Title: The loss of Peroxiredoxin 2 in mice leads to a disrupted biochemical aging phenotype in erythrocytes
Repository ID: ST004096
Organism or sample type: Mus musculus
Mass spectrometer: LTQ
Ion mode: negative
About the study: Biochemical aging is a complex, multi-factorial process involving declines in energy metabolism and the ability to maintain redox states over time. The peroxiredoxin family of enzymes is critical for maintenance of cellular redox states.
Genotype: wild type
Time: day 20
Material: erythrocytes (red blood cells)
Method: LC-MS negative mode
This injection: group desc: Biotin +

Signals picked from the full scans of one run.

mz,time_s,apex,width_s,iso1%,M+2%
604.9,263,1.5e3,3,-,-
238.2,263,1.5e3,7,-,-
442.2,263,1.5e3,4,-,-
504.6,263,1.4e3,5,-,-
259.2,263,4.0e3,2,-,-
204.3,263,2.7e3,4,-,-
463.2,263,2.5e3,1,33,-
331.4,263,2.2e3,7,-,-
326.4,263,2.2e3,9,-,-
252.2,263,2.1e3,7,-,-
437.7,263,1.8e3,1,-,-
302.9,263,1.7e3,3,-,-
379.1,263,1.6e3,3,-,-
386.6,264,2.1e3,7,-,-
424.7,264,2.1e3,5,-,-
387.6,264,1.9e3,7,-,-
508.4,264,1.8e3,3,-,-
563.1,264,1.6e3,3,-,-
639.7,264,1.5e3,7,-,-
626.4,264,1.4e3,3,-,-
422.5,264,1.3e3,5,-,-
584.0,264,1.3e3,3,-,-
312.6,264,7.1e3,13,-,-
374.8,264,3.9e3,3,31,-
500.7,264,2.5e3,9,-,-
247.1,264,2.3e3,8,-,-
416.1,264,2.2e3,4,-,-
384.7,264,1.9e3,9,-,-
368.8,264,1.5e3,4,-,-
326.0,264,1.5e3,3,-,-
390.6,264,1.4e3,6,-,-
503.7,264,1.4e3,7,-,-
346.6,264,1.6e3,2,-,-
351.1,264,1.6e3,4,-,-
456.5,264,1.5e3,8,-,-
485.8,264,1.4e3,14,-,-
689.7,264,1.4e3,6,-,-
353.3,264,1.4e3,5,-,-
367.5,265,2.5e3,9,-,-
374.3,265,2.2e3,5,-,-
458.5,265,1.8e3,3,-,-
344.3,265,1.5e3,9,-,-
456.0,265,1.5e3,10,-,-
418.4,265,4.5e3,6,25,-
363.3,265,2.9e3,11,-,-
350.3,265,2.0e3,2,-,-
404.7,265,2.0e3,7,-,-
582.2,265,1.7e3,4,-,-
490.3,265,1.5e3,4,-,-
462.8,265,1.5e3,5,-,-
464.8,265,1.5e3,3,-,-
206.3,266,5.5e3,3,-,-
417.7,266,3.6e3,6,-,-
784.7,266,1.3e3,4,-,-
365.3,266,2.3e3,10,-,-
385.4,266,1.6e3,3,-,-
568.0,266,1.6e3,5,-,-
720.0,266,1.6e3,5,-,-
257.2,267,9.9e3,2,-,-
348.3,267,2.9e3,4,-,-
342.7,267,2.5e3,5,-,-
426.0,267,2.3e3,3,-,-
263.2,267,1.7e3,4,-,-
435.5,267,1.6e3,2,-,-
262.3,267,5.2e3,2,-,-
328.6,267,3.9e3,17,-,-
348.0,267,3.1e3,3,-,-
413.2,267,2.2e3,3,-,-
332.6,267,2.0e3,8,-,-
335.5,267,2.0e3,5,-,-
501.6,267,1.8e3,7,-,-
454.0,267,1.8e3,3,-,-
505.8,267,1.7e3,6,-,-
515.8,267,1.7e3,2,-,-
686.5,267,1.6e3,2,-,-
354.8,267,1.6e3,4,-,-
375.3,267,1.5e3,3,-,-
572.3,267,1.4e3,4,-,-
378.2,267,1.3e3,4,-,-
546.0,267,1.3e3,6,-,-
239.1,268,1.1e4,3,22,-
400.2,268,2.1e3,7,-,-
345.4,268,2.1e3,7,-,-
431.7,268,1.9e3,9,-,-
495.1,268,1.8e3,5,-,-
433.5,268,1.6e3,4,-,-
450.9,268,1.5e3,2,-,-
410.9,268,1.4e3,5,-,-
326.9,268,3.7e3,6,-,-
302.2,268,2.0e3,6,-,-
345.9,268,1.9e3,2,-,-
387.2,268,1.8e3,3,-,-
461.9,268,1.8e3,5,-,-
452.3,268,1.7e3,3,-,-
509.9,268,1.4e3,5,-,-
444.9,268,1.4e3,6,-,-
386.2,268,1.3e3,3,-,-
242.4,269,4.5e3,9,-,-
325.7,269,2.4e3,5,-,-
382.5,269,2.3e3,2,-,-
